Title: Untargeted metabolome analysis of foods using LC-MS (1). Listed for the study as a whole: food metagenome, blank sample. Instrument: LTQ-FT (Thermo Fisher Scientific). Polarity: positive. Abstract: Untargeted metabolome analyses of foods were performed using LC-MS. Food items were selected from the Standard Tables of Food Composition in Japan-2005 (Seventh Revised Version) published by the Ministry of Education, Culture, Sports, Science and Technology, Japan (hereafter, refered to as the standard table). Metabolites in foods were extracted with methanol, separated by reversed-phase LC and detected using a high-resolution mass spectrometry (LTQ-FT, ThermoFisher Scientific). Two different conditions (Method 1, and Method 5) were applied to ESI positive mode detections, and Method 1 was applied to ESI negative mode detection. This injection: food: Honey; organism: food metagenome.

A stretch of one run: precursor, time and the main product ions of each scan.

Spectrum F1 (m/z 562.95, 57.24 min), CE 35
Moderate (10-50%): 330.3072	382.8642	445.2313	476.9953	481.3430	504.2593	526.7844	527.4056
Intense (50-100%): 544.4026	545.2104

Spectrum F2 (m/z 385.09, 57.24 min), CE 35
Faint (0-10%): 192.9366	235.1725
Moderate (10-50%): 259.0064	264.8853	276.9520	294.0008
Intense (50-100%): 294.9908	325.0243	349.0931	367.1840

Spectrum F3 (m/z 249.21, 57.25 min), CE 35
Faint (0-10%): 100.9493	116.9266	185.1143	188.9499	193.1179	203.1654
Moderate (10-50%): 114.8469	174.9759	231.1385
Intense (50-100%): 172.9959

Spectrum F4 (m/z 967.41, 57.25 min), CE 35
Moderate (10-50%): 768.8594
Intense (50-100%): 749.4340	885.2209	921.2653	931.5068

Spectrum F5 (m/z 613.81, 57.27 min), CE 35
Faint (0-10%): 595.3537
Moderate (10-50%): 420.4529	438.3812
Intense (50-100%): 450.3195	468.3507

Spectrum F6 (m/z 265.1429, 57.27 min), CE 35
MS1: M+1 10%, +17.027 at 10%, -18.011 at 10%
Moderate (10-50%): 202.2176	204.1009	206.0634	210.1554	218.8974	220.2409	224.9557	230.1527	246.0861
Intense (50-100%): 248.0347

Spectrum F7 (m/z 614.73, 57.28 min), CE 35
Faint (0-10%): 469.3854
Moderate (10-50%): 420.3517	438.3218	451.3365
Intense (50-100%): 450.3759	468.2696

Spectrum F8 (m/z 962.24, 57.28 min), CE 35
Moderate (10-50%): 680.5848	726.4413
Intense (50-100%): 862.6848	923.8069	943.8217

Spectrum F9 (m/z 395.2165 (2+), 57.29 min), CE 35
Faint (0-10%): 128.9500	305.1669	331.9522
Moderate (10-50%): 129.9688	146.8858	249.0592	359.1174
Intense (50-100%): 377.1902

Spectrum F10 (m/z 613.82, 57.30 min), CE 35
Faint (0-10%): 433.5045	466.3278	595.3798
Moderate (10-50%): 420.3938	438.3765	467.7676
Intense (50-100%): 450.2923	468.4336

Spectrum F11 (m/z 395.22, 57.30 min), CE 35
Faint (0-10%): 231.0570	293.1409	337.2649	360.1610	378.2106	381.2095
Moderate (10-50%): 147.0507	248.9933	359.2703
Intense (50-100%): 377.1927

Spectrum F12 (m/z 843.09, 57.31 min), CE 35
Moderate (10-50%): 675.4128	754.4622	799.5953
Intense (50-100%): 521.7469	586.5539	807.2512	825.2650	826.0353

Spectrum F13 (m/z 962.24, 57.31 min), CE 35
Moderate (10-50%): 516.4175	824.8682	917.5504	931.4581	944.2226
Intense (50-100%): 598.5121	880.5914	901.3292	925.9245	945.0616

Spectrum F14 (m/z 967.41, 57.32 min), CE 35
Moderate (10-50%): 578.4764	591.6831	819.5535	870.4592	876.8582	896.8400	938.5707	946.2868
Intense (50-100%): 909.1392	949.3084

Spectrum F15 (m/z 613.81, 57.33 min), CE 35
Faint (0-10%): 421.4382	433.1960	438.4086
Intense (50-100%): 450.3275	468.3913

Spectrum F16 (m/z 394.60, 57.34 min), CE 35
Faint (0-10%): 305.1332	333.3242	347.7021	350.2551
Moderate (10-50%): 312.1932	335.2740	341.3005	358.8580
Intense (50-100%): 376.2839	377.3429

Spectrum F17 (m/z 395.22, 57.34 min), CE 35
Faint (0-10%): 278.0657	300.8311	349.3103	378.2139
Moderate (10-50%): 147.0422	249.1016	359.1581
Intense (50-100%): 377.2204

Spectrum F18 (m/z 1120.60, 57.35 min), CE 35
Moderate (10-50%): 990.0386	1058.2925
Intense (50-100%): 458.3656	679.2536	757.7969	878.2112	970.2838	1112.3359

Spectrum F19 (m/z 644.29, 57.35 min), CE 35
Faint (0-10%): 366.1328	482.2321	543.5789	615.6794	617.3589	626.0623
Moderate (10-50%): 498.3965
Intense (50-100%): 450.3152	468.3883	480.3795

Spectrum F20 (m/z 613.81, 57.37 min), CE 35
Faint (0-10%): 433.1937	438.2814	467.6904	595.2241
Intense (50-100%): 450.4089	468.3245

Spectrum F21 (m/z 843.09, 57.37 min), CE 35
Moderate (10-50%): 600.2582	663.6296	762.8847
Intense (50-100%): 748.6297	752.0040	761.2853	776.8686	780.8464	824.5472	834.5800

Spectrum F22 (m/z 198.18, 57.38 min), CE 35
Moderate (10-50%): 92.9483	94.9958	110.9542	121.0407	128.0386	162.9099
Intense (50-100%): 82.9769	96.9968	106.9855	180.0925

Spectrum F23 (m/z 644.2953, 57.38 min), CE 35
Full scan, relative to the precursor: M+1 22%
Faint (0-10%): 464.3001	482.3182	499.2568	542.1795	596.4879	607.7436
Intense (50-100%): 450.4109	468.3273	480.3324	498.3070

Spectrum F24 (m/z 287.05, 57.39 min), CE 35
Faint (0-10%): 94.9410	167.0016	174.9005	199.9640	241.0661
Moderate (10-50%): 152.9559	195.0850	201.0584	268.0572
Intense (50-100%): 269.1685

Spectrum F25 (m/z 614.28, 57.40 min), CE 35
Faint (0-10%): 420.4067	438.2496
Intense (50-100%): 450.2872	468.3970

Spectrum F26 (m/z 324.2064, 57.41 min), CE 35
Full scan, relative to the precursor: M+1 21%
Faint (0-10%): 212.1880
Intense (50-100%): 268.2277

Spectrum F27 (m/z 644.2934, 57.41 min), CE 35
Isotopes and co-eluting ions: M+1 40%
Faint (0-10%): 319.1579	411.4554	438.3095	469.9962	601.3165	626.5219
Intense (50-100%): 450.3206	468.2744	480.3266	498.3948

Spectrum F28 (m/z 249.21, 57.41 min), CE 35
Faint (0-10%): 107.1044	147.1442	185.1521	207.0221
Moderate (10-50%): 169.1385	174.9882	193.1053	202.9648
Intense (50-100%): 172.8834	231.1094

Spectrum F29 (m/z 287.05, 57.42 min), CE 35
Moderate (10-50%): 124.9437	152.9804	183.0505
Intense (50-100%): 180.9703	227.0748	238.2078	264.0812	270.2354

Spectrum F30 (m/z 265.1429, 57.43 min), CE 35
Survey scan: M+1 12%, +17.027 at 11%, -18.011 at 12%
Faint (0-10%): 151.0068	162.9850	187.0567	203.0918
Moderate (10-50%): 201.0432	204.9989	209.1321	219.1647	229.0903
Intense (50-100%): 247.0275

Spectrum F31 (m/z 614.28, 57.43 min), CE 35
Faint (0-10%): 305.2538	318.3473	420.2416	437.7512	438.4067	469.3393	596.2964
Moderate (10-50%): 430.9116
Intense (50-100%): 450.3507	468.3770

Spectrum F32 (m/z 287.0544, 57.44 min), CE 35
Faint (0-10%): 132.9968	138.9214	188.8549	270.1349
Moderate (10-50%): 153.0767	156.9050	225.0304	227.1719	277.9304
Intense (50-100%): 269.0457

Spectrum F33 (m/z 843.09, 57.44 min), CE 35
Moderate (10-50%): 343.1572	614.9471	643.2674	805.8862	826.1954
Intense (50-100%): 656.1890	706.7279	743.6896	782.9279	825.2155

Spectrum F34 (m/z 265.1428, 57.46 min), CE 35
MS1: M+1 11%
Faint (0-10%): 163.0253	173.2127	181.0472	187.0820	201.0573
Moderate (10-50%): 205.0340	209.0974	218.9229	229.1018
Intense (50-100%): 247.0399

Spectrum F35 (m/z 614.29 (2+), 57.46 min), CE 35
Faint (0-10%): 420.4111	438.4008
Intense (50-100%): 450.3303	468.2694

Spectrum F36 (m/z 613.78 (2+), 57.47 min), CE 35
Faint (0-10%): 275.4316	420.2794	514.9893	582.2194	585.7608	596.0823	858.1021
Moderate (10-50%): 438.3097
Intense (50-100%): 450.3950	468.3750

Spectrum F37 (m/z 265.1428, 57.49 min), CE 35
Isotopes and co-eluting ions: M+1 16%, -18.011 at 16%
Faint (0-10%): 144.9460	151.1033	181.0649	201.0551	229.0937	234.9504
Moderate (10-50%): 205.0311	208.9806	219.0581
Intense (50-100%): 247.0923

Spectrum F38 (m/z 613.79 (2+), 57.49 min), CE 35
Faint (0-10%): 219.0706	361.0120	409.1760	420.4802
Moderate (10-50%): 438.3038
Intense (50-100%): 450.3210	468.3474

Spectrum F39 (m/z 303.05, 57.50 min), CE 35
Faint (0-10%): 274.0197
Moderate (10-50%): 152.9874	194.9128	229.9390	247.2050	286.3284
Intense (50-100%): 165.0567	229.1060	257.0132	285.0778

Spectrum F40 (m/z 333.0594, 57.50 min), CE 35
Faint (0-10%): 242.8443	287.3528	314.7853	315.3914	319.1720
Intense (50-100%): 318.0764

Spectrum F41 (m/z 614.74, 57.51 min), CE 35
Faint (0-10%): 420.3630	438.3644	451.4928	596.4235
Moderate (10-50%): 469.3864
Intense (50-100%): 450.4331	468.3058

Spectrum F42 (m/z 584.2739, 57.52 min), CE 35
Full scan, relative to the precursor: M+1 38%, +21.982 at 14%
Intense (50-100%): 420.3510	438.3629

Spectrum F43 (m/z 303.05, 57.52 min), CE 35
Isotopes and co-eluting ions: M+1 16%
Faint (0-10%): 258.0176
Moderate (10-50%): 153.0104	164.9482	201.0173	247.1779	274.1924	275.0788
Intense (50-100%): 229.0844	257.1448	285.1873

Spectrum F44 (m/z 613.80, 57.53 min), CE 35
Faint (0-10%): 304.8308	352.1684	438.3174	494.2606	595.0541	596.4457	598.8323
Intense (50-100%): 450.3214	468.4035

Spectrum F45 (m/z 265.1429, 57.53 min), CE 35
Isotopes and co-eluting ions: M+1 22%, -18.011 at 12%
Faint (0-10%): 171.1821	189.0484	203.1170
Moderate (10-50%): 230.9915
Intense (50-100%): 249.1669

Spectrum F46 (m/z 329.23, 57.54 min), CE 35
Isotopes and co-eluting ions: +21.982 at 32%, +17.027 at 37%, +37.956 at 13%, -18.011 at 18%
Faint (0-10%): 248.1004	255.2254	274.1139	315.2629
Moderate (10-50%): 185.0606	253.0096	275.1999	283.2418
Intense (50-100%): 293.2736	311.1266

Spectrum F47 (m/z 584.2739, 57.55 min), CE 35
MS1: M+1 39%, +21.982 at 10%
Faint (0-10%): 566.2517
Moderate (10-50%): 438.3607
Intense (50-100%): 420.4164

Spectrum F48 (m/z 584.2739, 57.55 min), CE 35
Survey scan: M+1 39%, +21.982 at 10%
Faint (0-10%): 567.1361
Moderate (10-50%): 438.2867	439.3765
Intense (50-100%): 420.3461	421.4164

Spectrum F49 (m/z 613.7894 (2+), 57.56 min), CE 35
Faint (0-10%): 384.3052	473.9644	596.1849
Moderate (10-50%): 419.3660	437.1779	438.2037	506.4499	595.2495
Intense (50-100%): 450.4361	468.3179

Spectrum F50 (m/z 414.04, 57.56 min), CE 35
Faint (0-10%): 223.2153	266.2549	302.3743	338.3846	355.2584
Moderate (10-50%): 295.0367	352.9836	395.2559	396.0654
Intense (50-100%): 324.0891

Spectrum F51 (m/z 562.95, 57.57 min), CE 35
Moderate (10-50%): 280.3123	330.8785	401.3791	447.1968	516.2101	526.2363	527.2145	529.4006
Intense (50-100%): 544.6365	549.6260

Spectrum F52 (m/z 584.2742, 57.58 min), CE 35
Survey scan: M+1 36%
Intense (50-100%): 420.3294	438.2993

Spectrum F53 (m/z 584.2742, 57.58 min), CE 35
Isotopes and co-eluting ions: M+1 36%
Moderate (10-50%): 438.2924
Intense (50-100%): 420.3335	421.4255	439.3978

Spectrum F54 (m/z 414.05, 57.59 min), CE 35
Faint (0-10%): 251.1093	294.2099	353.3849
Moderate (10-50%): 293.3546	301.2207	323.2935	325.0747	396.2878
Intense (50-100%): 324.1163	395.2022

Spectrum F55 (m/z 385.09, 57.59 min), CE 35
Faint (0-10%): 183.0379	259.0744	299.1070	338.8747
Moderate (10-50%): 277.0732	337.0012	349.0435
Intense (50-100%): 294.9668	325.0892	367.2063

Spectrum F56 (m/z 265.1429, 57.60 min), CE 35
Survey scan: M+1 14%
Faint (0-10%): 146.9395	171.1958	189.0380	203.0746	211.0900	223.2118	239.1535
Moderate (10-50%): 207.0635	231.1209
Intense (50-100%): 249.1156

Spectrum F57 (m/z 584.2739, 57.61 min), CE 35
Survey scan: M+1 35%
Faint (0-10%): 567.3806
Intense (50-100%): 420.3340	421.4083	438.3055	439.4031

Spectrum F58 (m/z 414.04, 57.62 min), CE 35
Faint (0-10%): 275.3400
Moderate (10-50%): 249.2708	251.0730	255.1303	294.1350	301.1701	377.2272	396.1775
Intense (50-100%): 323.9447	395.2818

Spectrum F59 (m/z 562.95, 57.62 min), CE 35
Moderate (10-50%): 175.0513	298.3243	391.1213	408.3414	516.5447	518.4858	526.7234
Intense (50-100%): 503.1292	544.2086	545.3549

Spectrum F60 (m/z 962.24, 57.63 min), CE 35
Moderate (10-50%): 589.3747	591.4507	781.9531	812.6014	830.0558	901.9671	915.1860	926.0045	930.2050
Intense (50-100%): 953.6231

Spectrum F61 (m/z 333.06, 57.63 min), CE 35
Faint (0-10%): 273.1161	297.2951	315.3618
Moderate (10-50%): 319.1730
Intense (50-100%): 318.0834

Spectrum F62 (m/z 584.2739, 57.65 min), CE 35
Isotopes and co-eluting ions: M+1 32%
Faint (0-10%): 204.8526	466.1025	568.3651	569.5583
Moderate (10-50%): 420.3212	438.3348	440.4045
Intense (50-100%): 421.3346	422.3225	439.3688

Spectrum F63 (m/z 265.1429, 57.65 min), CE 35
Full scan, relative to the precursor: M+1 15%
Faint (0-10%): 145.1418	165.9946	202.2012	208.2233
Moderate (10-50%): 182.1075	192.1630	206.2404	220.0990	247.2761
Intense (50-100%): 248.1225

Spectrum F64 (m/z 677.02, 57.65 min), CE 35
Moderate (10-50%): 383.2396	497.1631	503.9231	505.3658	639.4256	640.4154	641.2263	668.3227
Intense (50-100%): 638.2870	659.3792

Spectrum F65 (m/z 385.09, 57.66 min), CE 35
Faint (0-10%): 293.2979	297.2910
Moderate (10-50%): 255.1145	277.0002	283.0113	349.1149	366.2910
Intense (50-100%): 295.0060	325.0718	367.0530

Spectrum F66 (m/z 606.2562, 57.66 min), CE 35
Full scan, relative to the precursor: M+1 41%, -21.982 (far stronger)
Faint (0-10%): 354.4331	509.4839	570.2662	578.8304	584.2377
Moderate (10-50%): 442.3218	461.3450	588.4771	589.3293
Intense (50-100%): 460.4454

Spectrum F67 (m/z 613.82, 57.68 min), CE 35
Faint (0-10%): 351.3387
Moderate (10-50%): 218.2628	420.4317	427.0457	468.8444	532.9749	582.6387	584.7636
Intense (50-100%): 450.3886	468.2440

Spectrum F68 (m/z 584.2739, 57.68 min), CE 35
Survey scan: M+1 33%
Faint (0-10%): 423.9493	567.3848	568.3090
Moderate (10-50%): 422.2657	438.3386	440.5156
Intense (50-100%): 420.3819	421.3086	439.3665

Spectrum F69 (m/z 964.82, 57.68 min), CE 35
Moderate (10-50%): 657.3462	662.1826	892.4064	916.4146	925.6747	946.9211
Intense (50-100%): 686.4023	818.4579	827.1367	921.6299

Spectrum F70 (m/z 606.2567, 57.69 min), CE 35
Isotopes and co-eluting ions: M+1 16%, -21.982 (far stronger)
Faint (0-10%): 403.3996	443.4478	487.4545	497.6571	558.5139
Moderate (10-50%): 458.2982	461.3736	587.5295	588.3891
Intense (50-100%): 460.3534

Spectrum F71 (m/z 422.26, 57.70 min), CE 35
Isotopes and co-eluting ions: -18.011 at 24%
Moderate (10-50%): 265.0778	290.0924	314.7253	351.2968	369.4330	373.1494	386.6554	395.4738	405.1124
Intense (50-100%): 404.1797

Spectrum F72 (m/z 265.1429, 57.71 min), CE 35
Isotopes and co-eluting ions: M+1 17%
Faint (0-10%): 137.1713	188.2005	208.2351	209.0615	238.0736
Moderate (10-50%): 204.0123	206.2233	220.1499	230.1743
Intense (50-100%): 248.1345

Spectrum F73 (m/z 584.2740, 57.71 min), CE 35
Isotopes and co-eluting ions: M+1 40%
Faint (0-10%): 435.3416	466.1924	495.8813
Moderate (10-50%): 420.4794	438.0923	439.2975	568.1356
Intense (50-100%): 421.3845	422.3867	440.3699

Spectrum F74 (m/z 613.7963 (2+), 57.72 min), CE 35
Faint (0-10%): 395.2679	491.3441	523.1944	596.2839
Moderate (10-50%): 420.4801	438.1165	577.4697	590.3246
Intense (50-100%): 450.3816	468.3969

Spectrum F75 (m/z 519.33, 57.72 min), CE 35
Moderate (10-50%): 219.9854	255.2277	399.9999	411.2115	473.2030	487.5652	502.4097	504.4237	510.6212
Intense (50-100%): 501.2962

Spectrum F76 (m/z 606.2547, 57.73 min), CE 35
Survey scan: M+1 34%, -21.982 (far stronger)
Faint (0-10%): 437.3637	439.5361	458.4368	488.2130	562.4307	570.3906	586.3932
Moderate (10-50%): 442.2310	461.5592
Intense (50-100%): 460.3410

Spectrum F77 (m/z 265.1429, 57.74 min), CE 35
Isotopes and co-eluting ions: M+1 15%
Faint (0-10%): 202.1441	204.0390	222.1019	224.1705	235.8125	238.0894
Moderate (10-50%): 206.0844	220.1377	230.1714
Intense (50-100%): 248.1087

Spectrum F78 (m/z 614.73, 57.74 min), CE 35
Moderate (10-50%): 420.2689	421.4770	438.1279	443.3331	451.2635	546.4368	596.4722	597.4953
Intense (50-100%): 450.2648	468.4022

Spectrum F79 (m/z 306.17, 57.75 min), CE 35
Moderate (10-50%): 113.1320	181.1016	227.9350	240.2525	246.0747	264.9502	269.0228
Intense (50-100%): 270.2234	288.1630	288.8304

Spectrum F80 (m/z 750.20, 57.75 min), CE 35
Moderate (10-50%): 594.0916	608.3409	687.1442	705.9852	731.9843	741.5583
Intense (50-100%): 302.3625	625.1948	646.2068	691.0554

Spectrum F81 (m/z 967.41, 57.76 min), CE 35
Moderate (10-50%): 384.1214	458.0172	639.4554	643.2723
Intense (50-100%): 686.2139	947.9727	949.6735

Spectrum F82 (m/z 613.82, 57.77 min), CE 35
Faint (0-10%): 318.2968	451.4241	582.5891
Moderate (10-50%): 420.3870	438.4815	449.8582	595.2758	596.1460
Intense (50-100%): 450.4894	468.4016

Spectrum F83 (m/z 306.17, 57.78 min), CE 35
Moderate (10-50%): 169.0854	207.0283	216.0374	221.2557	265.1218	271.0924	284.8640	290.1788
Intense (50-100%): 287.9604	289.0157

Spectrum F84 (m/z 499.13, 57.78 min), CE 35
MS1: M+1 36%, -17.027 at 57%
Faint (0-10%): 319.1198	337.3047	490.1536
Moderate (10-50%): 391.0066	439.0051	481.1233
Intense (50-100%): 378.9750	408.9489

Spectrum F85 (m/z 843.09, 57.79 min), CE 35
Moderate (10-50%): 510.2697	606.1303	627.6038	798.5947
Intense (50-100%): 632.5176	692.6677	824.4304

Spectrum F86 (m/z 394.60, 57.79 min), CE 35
Faint (0-10%): 177.1534	337.1763	350.3362	351.3951
Moderate (10-50%): 335.2916	349.2737	359.0150	381.2972
Intense (50-100%): 376.1118	377.2312

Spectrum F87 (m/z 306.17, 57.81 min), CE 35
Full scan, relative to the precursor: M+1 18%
Moderate (10-50%): 203.0212	203.9991	206.9368	216.9196	234.8663	254.1757	270.0198	289.0393	297.0802
Intense (50-100%): 288.1703

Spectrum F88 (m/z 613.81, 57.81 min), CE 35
Faint (0-10%): 433.1945	558.5561	577.0775	582.5956
Moderate (10-50%): 420.4789	438.3405	595.2775	596.2478
Intense (50-100%): 450.4077	468.3171

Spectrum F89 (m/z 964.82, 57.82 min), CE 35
Moderate (10-50%): 334.8382	464.7743	636.3231	667.3885	818.4664	858.1711
Intense (50-100%): 715.8392	891.6494	946.5958	951.8498

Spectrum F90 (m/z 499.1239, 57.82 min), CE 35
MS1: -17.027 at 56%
Faint (0-10%): 408.3064	480.5587	490.1824
Moderate (10-50%): 391.0647	439.0648	481.3374
Intense (50-100%): 379.0034	409.0814

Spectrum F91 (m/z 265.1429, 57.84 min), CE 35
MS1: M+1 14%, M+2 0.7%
Faint (0-10%): 201.0443	203.1002
Moderate (10-50%): 205.0760	219.0531	229.0875
Intense (50-100%): 247.0375

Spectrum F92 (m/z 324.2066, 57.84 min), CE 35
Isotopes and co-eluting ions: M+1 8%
Faint (0-10%): 212.1600
Intense (50-100%): 268.1190

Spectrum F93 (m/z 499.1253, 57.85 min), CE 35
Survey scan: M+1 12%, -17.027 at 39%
Faint (0-10%): 335.1516	480.2789
Moderate (10-50%): 391.0371	438.9863	481.2018
Intense (50-100%): 379.0008	408.9421

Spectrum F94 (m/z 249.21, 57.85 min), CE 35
Faint (0-10%): 136.1588	194.8933	202.9972
Moderate (10-50%): 114.8878	116.8687	174.9796	189.1767
Intense (50-100%): 172.9923	230.9271

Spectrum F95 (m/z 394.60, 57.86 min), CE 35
Moderate (10-50%): 212.2220	304.7949	335.2898	341.3396	348.2844	359.0462	364.3545	365.2431
Intense (50-100%): 376.2240	377.3180

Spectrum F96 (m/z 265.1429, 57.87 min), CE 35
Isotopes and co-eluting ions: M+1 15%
Faint (0-10%): 201.1397	203.1855	205.0416
Moderate (10-50%): 219.1329	229.0382
Intense (50-100%): 247.0332

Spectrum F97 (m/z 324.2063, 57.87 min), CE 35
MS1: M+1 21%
Faint (0-10%): 212.1856
Intense (50-100%): 268.1803

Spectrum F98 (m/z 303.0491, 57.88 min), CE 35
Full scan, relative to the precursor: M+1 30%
Moderate (10-50%): 136.8261	152.9749	164.9520	229.1117	247.0275	258.1700	274.1385	286.1061
Intense (50-100%): 257.0123	285.1420

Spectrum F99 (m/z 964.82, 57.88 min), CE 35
Moderate (10-50%): 681.2332	700.3943	834.9189	891.7562	934.0129	946.4295	947.1293
Intense (50-100%): 919.0890	940.5974	950.6740

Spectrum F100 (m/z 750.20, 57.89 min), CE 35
Moderate (10-50%): 429.9835	546.0881	605.9250	646.2571	713.3029	725.4139	732.2925
Intense (50-100%): 656.7004	691.6801	735.4764

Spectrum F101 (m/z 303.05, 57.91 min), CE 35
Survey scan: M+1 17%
Moderate (10-50%): 136.9059	153.0055	213.1092	258.2113	275.2612
Intense (50-100%): 164.9967	229.1113	246.9055	257.1750	285.1252

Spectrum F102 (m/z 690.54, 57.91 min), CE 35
Moderate (10-50%): 334.3054	390.2704	600.1320	654.1620	673.2363
Intense (50-100%): 528.1053	564.1661	592.4014	661.9150	677.9532

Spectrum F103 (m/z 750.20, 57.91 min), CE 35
Moderate (10-50%): 640.1131	650.3095
Intense (50-100%): 588.7538	589.6177	645.3631	659.7519	685.9860	712.5250	732.4115	740.6136

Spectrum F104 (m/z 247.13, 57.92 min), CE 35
Faint (0-10%): 135.0851	159.0349	163.0133	205.0310
Moderate (10-50%): 187.0889	188.9609	201.0629	203.1376	219.1172
Intense (50-100%): 229.0582

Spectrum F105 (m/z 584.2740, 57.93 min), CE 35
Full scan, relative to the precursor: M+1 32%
Intense (50-100%): 420.3864	438.3654

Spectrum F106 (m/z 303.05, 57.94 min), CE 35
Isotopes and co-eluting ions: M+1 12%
Faint (0-10%): 219.1134
Moderate (10-50%): 137.0847	152.9814	164.9682	201.0904	247.0239	258.2259
Intense (50-100%): 229.0660	257.1509	285.1020

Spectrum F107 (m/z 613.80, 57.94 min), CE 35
Moderate (10-50%): 395.4577	433.1686	438.4041	468.4097	569.3386	578.3071	594.1206	595.1185	596.1368
Intense (50-100%): 450.4080

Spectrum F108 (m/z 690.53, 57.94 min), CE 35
Moderate (10-50%): 389.1518	425.7905	469.4012	528.2251	652.3674	654.2646
Intense (50-100%): 529.9401	600.4218	644.3422	672.7663

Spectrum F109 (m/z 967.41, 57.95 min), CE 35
Moderate (10-50%): 639.5489	895.2746
Intense (50-100%): 917.5527	949.2543

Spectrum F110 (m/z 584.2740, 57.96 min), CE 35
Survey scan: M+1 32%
Faint (0-10%): 566.3130
Intense (50-100%): 420.3082	438.3566

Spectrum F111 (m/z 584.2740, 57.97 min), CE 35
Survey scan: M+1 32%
Faint (0-10%): 318.2330	567.4164
Moderate (10-50%): 438.2663
Intense (50-100%): 420.3748	421.4570	439.4149

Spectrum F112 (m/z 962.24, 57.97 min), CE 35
Intense (50-100%): 521.9570	589.5524

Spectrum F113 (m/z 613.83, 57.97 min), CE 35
Moderate (10-50%): 349.0575	438.2880	443.3484	450.4008	553.4837	566.4137	594.6648	596.3322
Intense (50-100%): 420.3917	468.3055

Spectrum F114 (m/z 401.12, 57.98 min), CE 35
Moderate (10-50%): 199.1542	253.1592	299.3452	310.8444	321.2048	323.0943	360.1324	373.2032
Intense (50-100%): 365.2079	383.3072

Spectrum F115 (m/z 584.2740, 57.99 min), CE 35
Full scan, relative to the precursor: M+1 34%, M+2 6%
Intense (50-100%): 420.3314	438.3087

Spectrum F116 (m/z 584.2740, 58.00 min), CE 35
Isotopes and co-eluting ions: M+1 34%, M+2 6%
Faint (0-10%): 567.2762
Moderate (10-50%): 439.4177
Intense (50-100%): 420.3417	421.3015	438.2758

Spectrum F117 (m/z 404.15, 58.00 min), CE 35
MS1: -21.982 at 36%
Faint (0-10%): 376.1332
Moderate (10-50%): 169.8952	262.2448	351.1094	355.2781	368.8095	386.9724
Intense (50-100%): 273.1511	360.3396	386.2578

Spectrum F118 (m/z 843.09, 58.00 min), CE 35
Moderate (10-50%): 662.7543	768.3124
Intense (50-100%): 551.2379	560.8578	579.1981	681.3285	778.0919	798.7493	799.6462	825.3837
